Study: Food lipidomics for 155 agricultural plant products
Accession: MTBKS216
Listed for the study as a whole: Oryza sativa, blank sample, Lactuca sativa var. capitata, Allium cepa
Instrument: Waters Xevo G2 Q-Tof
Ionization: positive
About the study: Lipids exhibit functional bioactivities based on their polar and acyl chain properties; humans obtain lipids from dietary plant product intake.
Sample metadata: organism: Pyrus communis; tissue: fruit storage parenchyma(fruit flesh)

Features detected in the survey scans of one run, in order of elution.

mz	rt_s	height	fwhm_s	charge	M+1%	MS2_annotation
716.517	239	1.2e3	6	-	-
782.567	241	4.2e5	9	1	49
1523.084	241	6.1e3	7	1	47
1565.133	241	5.6e3	5	1	36
740.521	242	9.6e4	6	1	48	PE 36:4, C41H74NO8P [M+H]+
840.622	242	6.3e3	8	1	50
744.552	242	5.6e3	11	1	40
1480.044	242	4.1e3	6	-	-
704.526	242	3.6e3	8	-	-
575.505	242	2.3e3	7	1	29
1482.045	242	1.7e3	5	1	34
603.538	242	1.2e3	6	1	32
787.595	242	1.1e3	10	-	-
934.646	244	7.2e4	6	1	59
783.461	244	1.3e3	10	-	-
712.491	244	9.5e2	18	-	-
939.602	245	5.1e3	5	-	-
770.568	246	4.8e3	9	1	51
730.544	246	1.8e3	12	1	56
728.524	246	1.2e3	7	-	-
960.662	247	2.9e4	6	1	58
965.614	247	7.0e3	6	-	-
732.550	247	3.4e3	10	1	34
781.561	248	1.1e3	15	-	-
716.521	251	1.2e5	12	1	46	PE 34:2, C39H74NO8P [M+H]+
1475.097	251	8.3e3	7	-	-
816.624	251	3.9e3	7	1	56
575.504	251	2.6e3	10	1	51
1495.087	251	1.6e3	5	-	-
758.569	253	3.8e5	9	1	48	PC 34:2, C42H80NO8P [M+H]+
796.593	253	4.1e4	7	-	-
798.598	253	5.8e3	7	-	-
1516.139	253	4.8e3	8	1	77
599.505	253	1.1e3	8	-	-
1542.148	255	4.7e3	9	-	-
1500.100	255	3.3e3	9	1	53
788.583	255	2.1e3	10	-	-
948.674	255	1.1e3	11	-	-
784.585	256	2.7e5	9	1	51
1568.170	256	2.5e3	6	1	95
695.465	256	8.5e2	14	-	-
742.538	258	3.3e4	10	1	47	PE 36:3, C41H76NO8P [M+H]+
746.570	258	3.3e3	6	1	44
842.635	258	3.2e3	12	1	66
688.487	258	1.6e3	17	1	70
630.514	258	1.3e3	6	-	-
936.663	260	3.7e4	6	1	57
397.382	260	6.1e3	6	-	-
757.578	260	1.9e3	7	-	-
710.472	260	1.7e3	11	1	50
784.427	260	1.1e3	9	-	-
745.563	260	1.1e3	10	-	-
712.498	260	9.3e2	19	1	38
814.580	261	3.8e3	5	-	-
430.382	261	2.4e3	5	1	34
714.505	261	1.8e3	13	-	-
962.680	262	1.3e4	8	1	48
429.372	262	2.5e3	7	-	-
811.605	262	1.2e3	8	-	-
730.537	263	2.5e3	3	-	-
772.588	264	9.7e3	8	1	51
967.634	264	4.4e3	7	1	57
734.571	264	1.1e3	8	1	37
790.548	267	1.1e3	9	-	-
798.608	268	2.0e4	6	1	59
718.538	268	1.1e4	6	1	40	PE 34:1, C39H76NO8P [M+H]+
803.566	268	2.4e3	6	1	51
840.647	268	1.7e3	7	-	-
620.535	268	1.4e3	4	-	-
812.624	268	1.2e3	9	-	-
839.637	268	1.2e3	5	-	-
760.585	269	1.7e5	10	1	49	PC 34:1, C42H82NO8P [M+H]+
818.637	271	2.2e3	10	-	-
816.572	273	6.1e3	9	1	38
714.515	273	1.3e3	9	-	-
632.528	274	2.1e3	5	1	38
427.390	276	2.1e3	6	-	-
786.599	277	8.0e4	14	1	50	PC 36:2, C44H84NO8P [M+H]+
744.551	277	1.5e4	6	1	32
844.653	277	1.6e3	13	-	-
771.574	279	1.0e3	4	-	-
537.535	281	1.3e4	5	1	41
812.618	281	4.9e3	10	-	-
816.580	281	2.2e3	7	-	-
595.587	281	1.9e3	5	-	-
770.570	281	9.7e2	14	-	-
964.696	283	5.5e3	6	1	49
969.644	283	3.3e3	6	-	-
774.602	283	3.1e3	9	1	39
710.472	283	1.0e3	9	-	-
970.662	284	1.5e3	6	-	-
775.596	284	1.1e3	10	-	-
800.622	285	4.6e3	4	1	26
801.620	286	2.3e3	4	1	25
805.583	286	1.4e3	5	1	44
149.931	287	1.0e3	13	-	-
608.524	287	3.9e3	5	1	26
654.599	288	1.2e3	3	1	32
816.652	288	6.2e3	5	1	66
838.635	288	1.3e3	5	-	-
675.568	289	1.6e3	5	-	-
337.275	289	1.5e3	3	-	-
655.467	289	9.9e2	7	-	-
688.483	289	8.5e2	3	-	-
634.539	290	3.5e4	5	1	43
676.584	290	4.8e3	5	1	35
617.514	290	3.7e3	5	1	41
639.497	290	3.2e3	6	1	45
648.552	290	2.3e3	5	1	43
662.568	290	2.0e3	5	1	47
818.587	290	1.4e3	11	-	-
704.586	290	9.3e2	6	-	-
990.704	292	1.2e3	4	-	-
995.663	293	9.4e2	5	1	64
1194.815	294	1.1e3	3	1	68
429.376	294	9.2e2	8	-	-
610.188	294	1.5e3	3	1	50
783.578	294	1.3e3	6	-	-
611.176	294	1.2e3	2	-	-
688.483	294	9.4e2	2	-	-
599.502	295	1.7e3	6	-	-
710.458	295	1.0e3	3	-	-
785.595	296	1.3e3	3	-	-
800.639	296	1.2e3	3	-	-
688.490	298	1.1e3	25	-	-
798.643	298	1.1e3	5	1	61
149.021	298	8.9e2	6	-	-
788.613	299	1.4e4	12	1	49	PC 36:1, C44H86NO8P [M+H]+
714.501	299	1.2e3	11	-	-
785.568	299	1.0e3	5	-	-
429.376	300	8.9e2	7	-	-
391.284	301	9.3e2	11	-	-
852.647	302	1.8e3	4	-	-
830.670	302	6.7e3	5	1	52
758.576	302	2.4e3	6	-	-
783.580	302	1.1e3	9	-	-
773.600	303	1.2e3	7	-	-
750.527	303	1.2e3	6	-	-
796.559	303	9.4e2	7	1	52
694.498	303	8.5e2	3	-	-
610.540	304	4.8e4	5	1	44	DG 34:2, C37H68O5 [M+NH4]+
663.452	304	2.9e4	5	1	49	Tris(2,4-di-tert-butylphenyl)phosphate, C42H63O4P [M+H]+
680.478	304	6.5e3	5	1	47
313.274	304	5.9e3	5	-	-
722.514	304	5.7e3	5	1	26
615.497	304	5.3e3	5	1	45
721.508	304	4.9e3	5	-	-
337.275	304	3.7e3	6	-	-
772.581	304	3.7e3	5	1	34
593.514	304	2.2e3	5	-	-
576.506	304	1.8e3	8	-	-
625.559	304	1.3e3	5	1	26
631.471	304	1.2e3	5	-	-
1208.004	304	1.0e3	3	-	-
810.572	304	9.3e2	6	-	-
652.585	305	6.1e3	6	1	34
337.272	305	3.6e3	7	-	-
638.571	305	2.4e3	6	1	63
708.512	305	1.6e3	5	-	-
651.567	305	1.5e3	6	-	-
680.568	306	1.1e3	7	-	-
714.509	307	1.0e3	14	-	-
710.473	307	8.9e2	14	-	-
624.626	308	1.2e3	7	-	-
651.579	308	1.1e3	6	-	-
636.555	309	2.2e4	5	1	42	DG 36:3, C39H70O5 [M+NH4]+
565.566	309	1.2e4	5	1	42
566.565	309	4.4e3	5	-	-
678.595	309	3.0e3	6	1	39
641.510	309	2.4e3	5	1	50
601.520	309	1.8e3	6	1	19
664.585	309	1.6e3	5	-	-
619.528	309	1.6e3	5	-	-
714.493	309	1.3e3	6	-	-
992.721	309	1.0e3	5	-	-
623.620	310	1.2e3	4	-	-
339.286	310	8.8e2	7	-	-
814.632	311	6.5e3	11	1	40
170.130	312	1.0e3	30	-	-
169.133	312	8.9e2	9	-	-
812.659	312	1.6e3	2	-	-
788.591	312	2.4e3	2	-	-
391.278	313	9.6e2	3	-	-
815.659	313	1.6e3	2	-	-
893.527	313	9.7e2	1	-	-
816.645	313	8.6e2	9	-	-
758.567	313	2.2e3	13	-	-
761.589	313	1.0e3	10	-	-
789.620	314	1.5e3	6	-	-
676.554	314	1.1e3	4	-	-
815.629	314	1.8e3	3	-	-
147.932	314	9.1e2	7	-	-
759.574	315	1.1e3	8	-	-
894.542	315	8.8e2	8	-	-
682.633	316	2.9e3	3	1	60
903.773	316	9.4e2	3	-	-
844.686	316	2.0e4	5	1	52	C48H93NO10 [M+H]+
866.665	317	3.6e3	7	-	-
784.582	317	1.5e3	10	-	-
815.643	318	1.5e3	7	-	-
